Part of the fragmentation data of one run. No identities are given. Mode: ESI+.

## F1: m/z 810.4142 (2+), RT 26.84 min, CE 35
x <- c(666.082, 667.031, 680.040, 681.042, 722.660, 723.557, 736.033, 736.649, 737.558, 787.782, 788.518, 793.210, 794.111, 801.800, 802.518, 994.412, 995.502, 1065.408, 1066.504, 1164.369, 1165.475, 1166.540, 1221.500, 1222.563)
intensity <- c(14, 5, 55, 13, 12, 5, 8, 100, 22, 10, 13, 4, 4, 32, 8, 5, 3, 7, 5, 19, 14, 4, 9, 7)

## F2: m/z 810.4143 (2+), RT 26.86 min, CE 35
x <- c(308.188, 456.268, 666.108, 666.911, 671.464, 679.786, 680.584, 722.477, 723.199, 727.645, 736.374, 737.124, 788.057, 789.027, 793.114, 794.174, 801.782, 802.594, 994.450, 995.420, 1065.418, 1066.466, 1164.469, 1165.525, 1166.518, 1221.430, 1222.547)
intensity <- c(3, 3, 21, 5, 4, 37, 54, 14, 8, 5, 100, 88, 21, 6, 11, 5, 20, 4, 7, 3, 12, 8, 32, 19, 6, 12, 9)

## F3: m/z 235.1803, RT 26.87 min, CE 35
x <- c(86.024, 166.040)
intensity <- c(100, 15)

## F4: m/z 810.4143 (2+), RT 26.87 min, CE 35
x <- c(308.310, 666.102, 680.071, 681.037, 722.593, 723.609, 727.620, 736.580, 737.536, 787.894, 788.548, 793.739, 801.886, 994.402, 1065.399, 1066.362, 1164.373, 1165.471, 1166.529, 1221.514, 1222.519)
intensity <- c(3, 10, 52, 12, 13, 4, 3, 100, 24, 12, 11, 5, 37, 4, 7, 5, 20, 13, 5, 7, 5)

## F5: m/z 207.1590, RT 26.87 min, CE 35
x <- c(89.024, 133.077, 145.017, 151.021, 174.962, 189.135)
intensity <- c(26, 54, 36, 100, 4, 6)

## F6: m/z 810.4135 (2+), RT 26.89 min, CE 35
x <- c(665.828, 666.529, 680.098, 681.129, 722.409, 723.180, 727.772, 736.571, 737.549, 788.101, 789.075, 793.153, 794.016, 801.885, 994.426, 1065.430, 1066.402, 1164.454, 1165.501, 1166.461, 1221.490, 1222.495)
intensity <- c(6, 7, 52, 8, 8, 5, 4, 100, 20, 16, 4, 5, 5, 17, 4, 8, 4, 18, 11, 4, 8, 4)

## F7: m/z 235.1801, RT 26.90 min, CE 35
x <- c(86.041, 166.068)
intensity <- c(100, 13)

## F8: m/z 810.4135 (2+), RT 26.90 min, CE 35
x <- c(666.137, 679.780, 680.615, 722.609, 736.589, 737.524, 788.130, 789.245, 793.588, 801.474, 802.088, 994.421, 1065.473, 1066.470, 1164.454, 1165.524, 1166.525, 1221.700, 1222.678)
intensity <- c(13, 26, 27, 11, 100, 22, 15, 3, 5, 8, 21, 4, 8, 4, 19, 10, 4, 7, 4)

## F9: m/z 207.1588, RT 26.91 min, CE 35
x <- c(89.022, 133.016, 145.067, 151.035, 175.083, 189.102)
intensity <- c(27, 58, 34, 100, 11, 10)

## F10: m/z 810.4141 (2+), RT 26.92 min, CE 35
x <- c(666.145, 667.004, 680.042, 680.802, 681.416, 722.322, 723.174, 728.174, 736.580, 737.522, 788.055, 793.160, 794.066, 801.769, 994.473, 1065.455, 1066.454, 1164.433, 1165.545, 1166.542, 1221.431, 1222.547)
intensity <- c(12, 5, 53, 8, 4, 5, 9, 4, 100, 24, 12, 4, 5, 15, 4, 8, 6, 20, 11, 3, 8, 7)

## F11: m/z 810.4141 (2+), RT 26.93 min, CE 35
x <- c(308.138, 439.317, 456.203, 538.303, 626.296, 665.876, 666.773, 680.055, 681.081, 722.540, 723.376, 728.075, 736.285, 736.934, 737.605, 787.851, 788.518, 793.100, 793.766, 794.642, 801.416, 802.047, 994.403, 995.422, 1065.476, 1066.447, 1067.311, 1164.460, 1165.383, 1166.486, 1221.455, 1222.466, 1223.526, 1358.532)
intensity <- c(6, 4, 5, 3, 3, 16, 15, 86, 19, 16, 9, 6, 100, 87, 34, 17, 14, 7, 4, 4, 10, 46, 8, 3, 14, 8, 4, 32, 24, 9, 15, 10, 4, 3)

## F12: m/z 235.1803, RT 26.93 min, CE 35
x <- c(86.054, 87.048, 166.076)
intensity <- c(100, 6, 14)

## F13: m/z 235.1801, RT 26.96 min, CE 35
x <- c(86.061, 87.072, 166.088)
intensity <- c(100, 6, 13)

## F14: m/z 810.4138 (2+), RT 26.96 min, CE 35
x <- c(666.034, 666.951, 680.058, 681.051, 722.576, 736.593, 737.572, 788.109, 789.012, 793.591, 801.432, 802.185, 994.413, 995.454, 1065.418, 1066.405, 1164.492, 1165.534, 1166.490, 1221.497, 1222.571)
intensity <- c(13, 3, 47, 12, 12, 100, 20, 17, 3, 6, 6, 29, 5, 3, 8, 6, 19, 12, 4, 7, 6)

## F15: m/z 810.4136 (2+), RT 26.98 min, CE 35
x <- c(308.159, 666.093, 667.019, 679.815, 680.494, 681.504, 722.356, 723.063, 728.043, 736.291, 737.112, 788.051, 789.056, 792.797, 793.639, 801.436, 802.065, 994.402, 1065.456, 1066.391, 1164.456, 1165.544, 1166.631, 1221.524, 1222.518)
intensity <- c(3, 19, 4, 37, 39, 5, 10, 8, 6, 84, 100, 20, 6, 5, 11, 6, 19, 8, 13, 6, 24, 19, 7, 12, 8)

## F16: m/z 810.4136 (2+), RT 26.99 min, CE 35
x <- c(665.924, 666.712, 679.836, 680.569, 722.607, 723.536, 728.435, 736.567, 737.660, 787.779, 788.598, 793.215, 794.069, 801.796, 802.515, 994.457, 1065.451, 1066.456, 1164.451, 1165.514, 1166.448, 1221.514, 1222.541)
intensity <- c(8, 5, 25, 34, 14, 5, 3, 100, 23, 8, 11, 5, 6, 28, 6, 4, 8, 5, 17, 12, 3, 7, 6)

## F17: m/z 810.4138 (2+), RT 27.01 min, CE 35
x <- c(665.803, 666.522, 679.811, 680.570, 722.582, 723.496, 727.763, 736.594, 737.604, 788.086, 789.078, 793.622, 801.301, 801.970, 994.444, 1065.444, 1066.487, 1164.446, 1165.526, 1166.544, 1221.494, 1222.488)
intensity <- c(8, 8, 26, 30, 10, 4, 3, 100, 16, 14, 4, 6, 3, 11, 4, 8, 5, 18, 11, 4, 7, 6)

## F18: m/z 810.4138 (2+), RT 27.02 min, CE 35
x <- c(308.149, 456.254, 555.275, 666.100, 667.178, 679.847, 680.604, 681.552, 722.377, 723.095, 727.631, 728.312, 736.344, 737.146, 788.036, 789.113, 792.860, 793.609, 801.344, 802.013, 994.357, 995.427, 1065.451, 1066.509, 1164.494, 1165.493, 1166.508, 1221.498, 1222.494)
intensity <- c(4, 4, 3, 21, 3, 53, 43, 6, 12, 11, 5, 4, 96, 100, 26, 7, 4, 8, 5, 41, 6, 4, 12, 7, 30, 19, 7, 12, 7)

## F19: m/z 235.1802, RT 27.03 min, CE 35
x <- c(86.052, 87.111, 166.053)
intensity <- c(100, 6, 13)

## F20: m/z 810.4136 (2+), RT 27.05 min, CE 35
x <- c(666.069, 680.029, 681.088, 722.576, 723.518, 727.637, 736.556, 737.626, 788.054, 789.112, 793.529, 802.017, 994.385, 1065.422, 1066.504, 1164.450, 1165.512, 1166.634, 1221.475, 1222.520)
intensity <- c(13, 51, 10, 13, 3, 4, 100, 18, 15, 4, 7, 12, 4, 8, 5, 20, 12, 4, 7, 6)

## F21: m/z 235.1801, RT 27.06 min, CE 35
x <- c(86.041, 87.124, 166.067)
intensity <- c(100, 6, 13)

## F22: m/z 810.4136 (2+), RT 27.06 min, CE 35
x <- c(665.866, 666.551, 679.812, 680.583, 722.583, 723.514, 736.569, 737.600, 788.056, 789.094, 793.492, 801.424, 802.029, 994.362, 1065.404, 1066.469, 1164.473, 1165.545, 1166.541, 1221.478, 1222.551)
intensity <- c(7, 7, 28, 36, 13, 4, 100, 23, 17, 4, 7, 6, 27, 5, 8, 4, 19, 11, 5, 7, 5)

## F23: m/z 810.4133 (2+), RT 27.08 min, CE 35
x <- c(308.277, 456.182, 666.057, 666.906, 679.477, 680.094, 681.044, 722.349, 723.122, 727.639, 728.537, 736.273, 737.058, 738.017, 787.859, 788.571, 793.215, 794.153, 801.886, 994.445, 995.440, 1065.467, 1066.474, 1164.455, 1165.483, 1166.527, 1221.473, 1222.549, 1223.487, 1358.678)
intensity <- c(4, 4, 22, 6, 4, 79, 16, 15, 14, 6, 3, 100, 100, 6, 16, 15, 10, 5, 24, 6, 4, 14, 7, 33, 18, 8, 12, 10, 4, 3)

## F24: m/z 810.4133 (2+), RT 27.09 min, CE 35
x <- c(308.216, 439.282, 626.330, 666.148, 667.006, 671.557, 680.067, 681.049, 722.692, 723.441, 727.695, 728.364, 736.394, 737.064, 737.954, 787.820, 788.575, 793.431, 794.297, 801.404, 802.047, 994.395, 995.372, 1065.513, 1066.527, 1164.414, 1165.481, 1166.558, 1221.537, 1222.520, 1223.525)
intensity <- c(4, 3, 3, 18, 5, 3, 74, 16, 20, 4, 4, 3, 84, 100, 12, 16, 16, 6, 5, 9, 49, 7, 4, 13, 5, 28, 19, 6, 12, 7, 5)

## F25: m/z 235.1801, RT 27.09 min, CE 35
x <- c(86.066, 166.095)
intensity <- c(100, 12)

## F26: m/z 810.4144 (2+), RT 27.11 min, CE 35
x <- c(665.791, 666.466, 680.054, 681.059, 722.679, 727.621, 736.555, 737.556, 788.047, 789.179, 793.141, 801.789, 994.322, 1065.387, 1066.396, 1164.448, 1165.497, 1221.560, 1222.551)
intensity <- c(8, 9, 62, 12, 12, 3, 100, 25, 17, 6, 9, 19, 5, 8, 4, 21, 12, 11, 6)

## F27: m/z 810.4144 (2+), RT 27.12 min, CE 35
x <- c(308.214, 439.156, 456.237, 665.843, 666.576, 679.794, 680.505, 681.482, 722.591, 728.135, 736.360, 737.113, 788.042, 789.086, 793.155, 794.223, 801.804, 802.552, 994.486, 1065.426, 1066.435, 1164.489, 1165.545, 1166.551, 1221.477, 1222.498, 1223.496)
intensity <- c(5, 3, 6, 12, 10, 43, 39, 4, 16, 6, 100, 86, 26, 8, 9, 4, 44, 13, 6, 13, 6, 30, 17, 5, 11, 7, 3)

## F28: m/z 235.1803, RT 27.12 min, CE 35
x <- c(86.052, 87.120, 166.056)
intensity <- c(100, 5, 15)

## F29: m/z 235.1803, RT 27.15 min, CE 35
x <- c(86.075, 87.085, 166.164)
intensity <- c(100, 7, 12)

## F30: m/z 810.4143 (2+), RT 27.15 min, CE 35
x <- c(308.285, 439.261, 456.170, 665.879, 666.583, 680.032, 681.024, 722.701, 723.585, 727.809, 736.393, 737.075, 738.088, 787.901, 788.515, 789.364, 793.088, 793.801, 794.487, 801.961, 994.350, 995.436, 1065.460, 1066.432, 1164.438, 1165.505, 1166.526, 1221.518, 1222.591, 1358.640)
intensity <- c(4, 3, 3, 13, 13, 82, 18, 20, 6, 5, 100, 93, 9, 15, 14, 4, 7, 4, 3, 53, 9, 3, 12, 8, 30, 16, 6, 13, 9, 3)

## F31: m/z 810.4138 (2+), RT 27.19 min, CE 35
x <- c(308.193, 456.226, 666.173, 667.112, 679.876, 680.554, 681.511, 722.558, 723.580, 728.146, 736.300, 737.098, 788.091, 789.189, 793.446, 801.939, 994.330, 995.354, 1065.530, 1066.504, 1164.386, 1165.473, 1166.489, 1221.576, 1222.618)
intensity <- c(4, 4, 17, 4, 44, 37, 6, 18, 3, 4, 77, 100, 18, 6, 12, 49, 4, 4, 13, 6, 30, 13, 7, 10, 7)

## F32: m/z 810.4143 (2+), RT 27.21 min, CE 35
x <- c(308.214, 456.272, 665.834, 666.434, 667.091, 680.102, 681.127, 722.463, 723.200, 736.448, 737.099, 787.850, 788.516, 789.120, 793.025, 793.782, 801.822, 802.606, 994.480, 995.473, 1065.449, 1066.500, 1067.475, 1164.488, 1165.508, 1166.548, 1221.456, 1222.603, 1223.625)
intensity <- c(4, 3, 9, 11, 4, 70, 14, 10, 10, 85, 100, 13, 11, 5, 6, 7, 38, 9, 7, 3, 12, 6, 3, 28, 16, 6, 9, 7, 3)

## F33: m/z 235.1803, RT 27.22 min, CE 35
x <- c(86.011, 87.074, 166.067)
intensity <- c(100, 7, 13)

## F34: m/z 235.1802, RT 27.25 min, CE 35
x <- c(86.065, 87.107, 166.123)
intensity <- c(100, 6, 14)

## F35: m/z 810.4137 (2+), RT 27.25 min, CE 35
x <- c(665.885, 666.534, 680.080, 681.125, 722.656, 723.539, 736.555, 737.520, 788.130, 789.104, 793.182, 793.954, 801.437, 802.075, 994.401, 1065.596, 1066.425, 1164.443, 1165.487, 1166.553, 1221.526, 1222.591)
intensity <- c(8, 8, 46, 12, 13, 3, 100, 22, 17, 3, 6, 4, 6, 27, 4, 7, 4, 18, 11, 4, 7, 5)

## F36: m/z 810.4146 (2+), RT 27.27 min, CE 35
x <- c(666.043, 667.056, 680.074, 681.075, 722.640, 727.917, 736.582, 737.618, 787.860, 788.486, 793.624, 801.284, 801.986, 994.473, 1065.368, 1066.496, 1164.453, 1165.445, 1166.496, 1221.501, 1222.463)
intensity <- c(9, 5, 50, 11, 12, 5, 100, 15, 9, 12, 6, 3, 10, 4, 8, 5, 18, 12, 4, 7, 5)

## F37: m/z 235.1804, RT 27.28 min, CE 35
x <- c(86.058, 87.063, 166.075)
intensity <- c(100, 6, 15)

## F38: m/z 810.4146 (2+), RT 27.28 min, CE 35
x <- c(665.853, 666.649, 680.134, 680.996, 722.630, 736.615, 737.439, 738.229, 787.886, 788.529, 793.732, 801.807, 802.608, 994.391, 1065.424, 1066.520, 1164.463, 1165.480, 1166.560, 1221.513, 1222.557)
intensity <- c(6, 8, 49, 8, 12, 100, 17, 4, 9, 10, 5, 25, 6, 4, 8, 5, 15, 13, 4, 7, 4)

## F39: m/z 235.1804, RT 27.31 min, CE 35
x <- c(86.053, 87.052, 166.041)
intensity <- c(100, 6, 12)

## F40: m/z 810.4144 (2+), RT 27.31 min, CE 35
x <- c(665.917, 666.539, 680.063, 681.089, 722.365, 723.020, 727.765, 736.659, 737.616, 787.780, 788.534, 793.025, 793.871, 801.791, 802.555, 994.400, 1065.405, 1066.429, 1164.534, 1165.529, 1166.453, 1221.481, 1222.492)
intensity <- c(8, 7, 47, 11, 5, 7, 4, 100, 16, 6, 9, 4, 3, 26, 8, 4, 7, 5, 17, 10, 4, 7, 4)

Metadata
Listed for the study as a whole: Jatropha curcas, blank sample
Mass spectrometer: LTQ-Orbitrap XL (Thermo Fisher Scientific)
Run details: isolate: KDRI2022_SE15_JC0001; dev stage: stage 1 (female flower-buds); organism: Jatropha curcas
Data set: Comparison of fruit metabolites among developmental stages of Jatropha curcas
